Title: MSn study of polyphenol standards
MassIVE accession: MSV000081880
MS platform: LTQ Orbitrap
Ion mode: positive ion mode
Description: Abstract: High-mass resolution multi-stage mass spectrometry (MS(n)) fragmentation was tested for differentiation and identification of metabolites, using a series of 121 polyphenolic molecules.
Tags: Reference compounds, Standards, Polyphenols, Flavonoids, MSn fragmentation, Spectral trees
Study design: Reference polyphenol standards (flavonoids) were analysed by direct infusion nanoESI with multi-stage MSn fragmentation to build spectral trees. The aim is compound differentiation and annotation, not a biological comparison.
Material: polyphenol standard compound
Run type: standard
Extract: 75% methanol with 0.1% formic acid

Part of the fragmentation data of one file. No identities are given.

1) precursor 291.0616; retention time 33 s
189.088  6
199.081  4
203.104  17
222.938  7
231.099  26
232.950  4
233.078  47
233.114  15
245.115  8
254.935  7
259.094  11
259.115  100
259.130  35
259.167  5
273.109  12
273.145  7
273.179  6
276.041  5

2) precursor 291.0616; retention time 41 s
189.089  5
199.080  4
203.104  19
207.768  5
222.938  7
231.062  5
231.099  29
232.951  5
233.078  39
233.114  13
245.114  4
247.131  5
254.933  6
259.115  100
259.130  34
273.110  14
273.145  10
273.181  6

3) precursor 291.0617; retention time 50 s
203.104  19
207.769  4
222.937  7
231.063  5
231.099  27
233.078  42
233.115  16
239.933  4
245.114  9
247.130  5
254.934  6
259.094  12
259.115  100
259.130  37
273.109  15
273.145  9
273.180  5
291.063  4

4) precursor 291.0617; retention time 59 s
161.018  4
189.089  6
203.104  14
222.939  6
229.121  4
231.060  4
231.099  22
233.078  38
233.114  13
245.114  6
254.933  4
259.094  12
259.115  100
259.130  33
273.110  13
273.145  9
273.179  6
291.063  4

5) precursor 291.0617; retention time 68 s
127.916  3
163.073  4
189.088  6
201.090  3
203.104  18
211.851  3
222.939  6
231.099  32
233.078  43
233.114  11
245.114  6
254.933  6
258.919  5
259.094  12
259.115  100
259.130  37
273.109  17
273.145  9

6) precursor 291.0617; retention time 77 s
189.088  7
203.104  17
222.940  6
231.099  26
232.953  4
233.078  43
233.115  14
242.247  4
245.115  7
254.934  6
259.094  11
259.115  100
259.130  36
259.165  5
273.109  12
273.146  6
273.180  7
291.061  4

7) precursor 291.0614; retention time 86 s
189.089  6
195.769  7
203.104  16
231.063  4
231.099  26
233.078  39
233.114  11
245.114  8
254.934  6
258.918  5
259.095  10
259.115  100
259.130  37
259.168  4
273.109  12
273.146  10
273.181  7
291.064  5

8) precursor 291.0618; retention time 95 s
199.074  6
203.104  18
222.938  5
231.099  27
232.951  4
233.078  39
233.115  12
242.248  4
244.944  5
245.114  7
247.131  5
254.934  6
259.094  11
259.115  100
259.130  35
273.109  12
273.146  9
273.181  6

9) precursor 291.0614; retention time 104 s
189.089  6
199.074  8
203.104  20
222.939  7
231.061  5
231.099  27
233.078  47
233.114  15
245.113  8
254.934  7
259.095  12
259.115  100
259.131  35
259.168  4
273.109  14
273.145  9
273.180  6
276.039  5

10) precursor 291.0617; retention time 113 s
189.088  6
199.073  4
203.104  15
222.936  4
229.119  4
231.099  27
232.953  4
233.078  40
233.114  14
245.114  6
247.130  6
254.934  7
259.094  13
259.115  100
259.130  32
273.109  12
273.145  7
273.180  6

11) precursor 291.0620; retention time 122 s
189.089  6
203.104  17
222.938  6
231.099  29
233.078  43
233.115  15
242.246  5
244.943  5
245.114  7
247.130  5
254.934  7
259.094  13
259.115  100
259.130  34
259.167  5
273.109  14
273.146  10
273.181  6

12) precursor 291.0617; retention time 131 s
189.089  7
199.075  9
203.104  21
222.938  6
231.099  24
233.078  42
233.115  16
245.115  8
247.130  5
254.933  6
259.094  13
259.115  100
259.130  37
259.168  6
273.109  15
273.146  11
273.180  5
276.040  4

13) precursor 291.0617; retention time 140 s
189.088  5
203.104  15
222.938  6
231.099  25
233.078  41
233.115  15
245.114  7
247.130  5
254.934  5
259.094  12
259.115  100
259.130  35
259.165  4
273.110  17
273.145  11
273.181  5
276.039  5
291.062  4

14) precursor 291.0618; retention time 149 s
172.987  4
189.088  5
203.104  18
222.939  5
231.099  26
233.078  45
233.115  11
245.115  8
247.131  6
248.938  4
254.934  5
258.917  4
259.095  12
259.115  100
259.131  37
273.110  16
273.146  8
276.038  5

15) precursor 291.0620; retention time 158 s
87.008  5
199.077  6
203.104  19
222.938  5
231.099  28
233.078  43
233.115  16
245.114  8
247.130  4
254.934  8
259.093  8
259.115  100
259.130  34
259.167  4
273.109  15
273.146  9
273.181  6
291.061  5

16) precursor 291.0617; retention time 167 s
88.972  3
203.104  18
203.142  4
222.938  6
229.120  5
231.099  28
233.078  41
233.114  13
245.112  5
247.130  4
254.934  7
259.094  11
259.115  100
259.130  33
272.163  3
273.110  13
273.146  10
273.180  4

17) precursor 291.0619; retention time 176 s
189.089  4
203.104  18
205.819  4
218.748  3
222.938  4
231.099  27
232.953  5
233.078  42
233.114  15
245.115  8
247.131  5
254.934  7
259.094  13
259.115  100
259.130  38
273.109  14
273.145  10
273.180  6

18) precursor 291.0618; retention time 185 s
189.089  8
195.768  6
203.104  20
203.141  4
217.105  4
222.937  4
231.099  28
233.078  48
233.114  15
245.114  9
247.130  5
254.934  6
259.094  13
259.115  100
259.130  37
273.109  16
273.146  10
273.179  7

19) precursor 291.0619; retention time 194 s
189.088  5
199.077  5
203.104  17
222.937  7
231.099  28
233.078  44
233.115  14
245.114  7
254.933  8
259.095  12
259.115  100
259.131  37
259.166  5
273.109  14
273.146  11
273.182  5
276.038  6
291.063  5

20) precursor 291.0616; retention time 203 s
189.088  7
203.104  17
222.939  6
231.061  6
231.099  24
232.952  5
233.078  47
233.114  14
245.115  6
247.131  7
254.011  4
254.934  9
258.919  5
259.095  13
259.115  100
259.130  36
273.109  15
273.146  11

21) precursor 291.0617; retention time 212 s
184.211  4
189.088  5
203.104  20
222.939  6
231.099  28
233.078  47
233.115  16
245.114  8
247.130  4
254.934  7
259.095  14
259.115  100
259.130  38
259.167  5
262.770  4
273.109  14
273.145  8
273.180  6

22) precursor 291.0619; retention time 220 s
189.088  8
199.079  5
203.104  20
209.079  4
222.939  7
231.099  25
233.078  42
233.115  15
245.114  6
247.129  6
254.934  10
259.094  13
259.115  100
259.130  39
259.165  4
273.109  14
273.145  11
273.181  4

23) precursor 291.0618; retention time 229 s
163.072  4
189.090  6
203.104  17
222.937  6
229.120  5
231.099  28
232.951  4
233.078  48
233.115  12
245.115  10
247.130  4
254.932  6
259.095  11
259.115  100
259.130  38
273.109  13
273.146  12
273.180  5

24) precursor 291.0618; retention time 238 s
189.088  9
199.081  4
203.104  21
222.939  7
231.099  30
232.952  5
233.078  53
233.114  16
245.115  7
247.129  5
254.934  9
259.094  14
259.115  100
259.130  39
259.167  6
273.109  16
273.145  12
273.180  6

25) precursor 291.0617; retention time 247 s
189.088  5
199.083  8
203.104  20
222.938  5
231.099  30
232.952  4
233.078  45
233.115  14
245.114  7
247.130  7
254.933  6
259.094  12
259.115  100
259.130  33
259.166  4
273.109  14
273.146  6
273.180  5

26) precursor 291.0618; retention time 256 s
163.072  5
189.088  6
203.104  22
222.939  7
231.099  29
233.078  48
233.115  12
245.114  6
247.131  6
254.935  9
259.095  15
259.115  100
259.130  41
259.166  6
273.110  18
273.145  10
273.180  6
276.040  5

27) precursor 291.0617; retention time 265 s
159.872  4
189.087  5
203.104  19
222.940  8
231.099  29
233.078  47
233.115  14
245.114  8
247.130  4
254.933  7
259.094  13
259.115  100
259.130  36
259.167  5
273.109  18
273.145  10
273.179  6
276.037  4

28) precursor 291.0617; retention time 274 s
154.974  5
189.088  9
203.104  20
222.938  6
231.099  30
232.951  6
233.078  49
233.115  13
245.114  9
247.130  7
254.934  8
258.911  4
259.094  15
259.115  100
259.130  41
273.109  18
273.145  11
273.180  4

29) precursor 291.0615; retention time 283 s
189.089  6
199.083  9
203.104  20
222.938  6
231.061  6
231.099  31
231.134  5
233.078  48
233.114  13
245.114  8
247.130  7
254.933  9
259.094  13
259.115  100
259.130  38
273.109  19
273.146  12
273.181  8

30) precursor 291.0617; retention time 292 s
163.073  4
189.089  4
199.085  5
203.104  18
222.939  5
231.063  4
231.099  30
233.078  48
233.114  17
245.115  8
247.130  5
254.934  7
259.094  14
259.115  100
259.130  43
273.110  15
273.146  11
273.180  7

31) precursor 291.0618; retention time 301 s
189.088  8
199.084  7
203.104  20
222.939  8
229.119  5
231.099  30
232.951  5
233.078  50
233.115  14
245.113  9
247.132  5
254.934  7
259.094  14
259.115  100
259.130  39
273.109  16
273.145  8
273.180  8

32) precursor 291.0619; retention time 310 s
199.082  11
203.104  21
212.265  5
222.938  7
231.099  30
232.952  7
233.078  52
233.114  18
242.248  6
245.114  8
247.130  5
254.935  10
259.095  13
259.115  100
259.130  42
273.110  18
273.145  9
273.179  8

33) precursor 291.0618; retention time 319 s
203.104  19
203.140  5
222.938  5
231.099  27
233.078  50
233.115  15
244.944  4
245.115  9
247.130  6
254.934  9
259.094  16
259.115  100
259.130  39
273.109  20
273.145  12
273.182  5
276.040  4
291.063  5

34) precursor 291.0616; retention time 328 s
163.072  6
189.089  6
203.104  20
203.141  5
222.939  6
229.120  6
231.099  32
233.078  46
233.115  17
245.114  10
247.130  7
254.934  7
258.918  5
259.094  14
259.115  100
259.131  37
273.110  17
273.145  10

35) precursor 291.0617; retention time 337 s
106.048  5
189.089  6
199.079  8
203.104  23
231.099  29
232.951  6
233.078  49
233.115  17
245.114  10
247.130  6
254.934  10
259.094  14
259.115  100
259.131  41
259.167  6
273.109  15
273.145  10
276.039  6

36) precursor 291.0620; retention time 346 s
189.088  8
203.104  21
222.939  7
223.096  4
231.099  33
232.951  5
233.078  53
233.115  13
245.114  8
247.131  6
254.934  6
259.094  17
259.115  100
259.130  41
259.168  5
273.110  18
273.145  11
273.181  6

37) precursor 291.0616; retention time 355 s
189.088  5
195.777  6
203.104  21
222.941  6
231.061  4
231.099  30
233.078  47
233.114  12
245.114  10
254.933  5
259.094  15
259.115  100
259.130  39
273.110  14
273.147  9
273.181  8
276.040  5
291.063  5

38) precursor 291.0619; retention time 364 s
189.088  8
203.104  21
222.937  7
231.099  37
232.952  5
233.078  56
233.115  17
245.114  12
247.130  6
254.934  10
259.095  13
259.115  100
259.130  39
259.168  7
273.110  17
273.146  13
273.180  6
276.038  7

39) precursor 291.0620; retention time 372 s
189.088  8
199.079  7
203.104  22
203.141  5
222.938  7
231.099  33
233.079  52
233.115  14
245.114  6
247.130  8
254.934  9
259.095  15
259.115  100
259.131  41
259.167  5
273.109  17
273.145  11
273.181  9

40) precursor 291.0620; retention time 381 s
163.073  4
189.089  6
199.079  5
203.104  24
203.141  4
222.937  5
231.099  28
233.078  50
233.115  16
245.114  10
247.130  4
254.934  8
259.095  15
259.115  100
259.130  41
259.166  4
273.109  17
273.146  10

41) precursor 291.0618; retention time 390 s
189.089  6
203.104  20
222.937  5
229.119  4
231.099  29
232.952  5
233.078  44
233.115  17
245.114  7
247.130  8
254.934  7
259.095  18
259.115  100
259.131  38
273.110  17
273.146  10
273.180  7
276.038  5

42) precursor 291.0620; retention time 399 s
189.088  7
203.104  22
222.879  6
222.940  6
229.120  6
231.099  30
232.951  5
233.078  51
233.115  15
245.115  6
248.072  4
254.933  5
259.094  12
259.115  100
259.130  42
273.109  16
273.147  8
273.180  7

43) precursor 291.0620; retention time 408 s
154.975  4
187.154  4
189.089  8
199.081  5
203.104  19
222.939  6
231.099  29
233.078  51
233.115  16
245.115  5
247.130  4
254.933  9
259.094  14
259.115  100
259.130  39
273.110  18
273.145  9
273.180  6
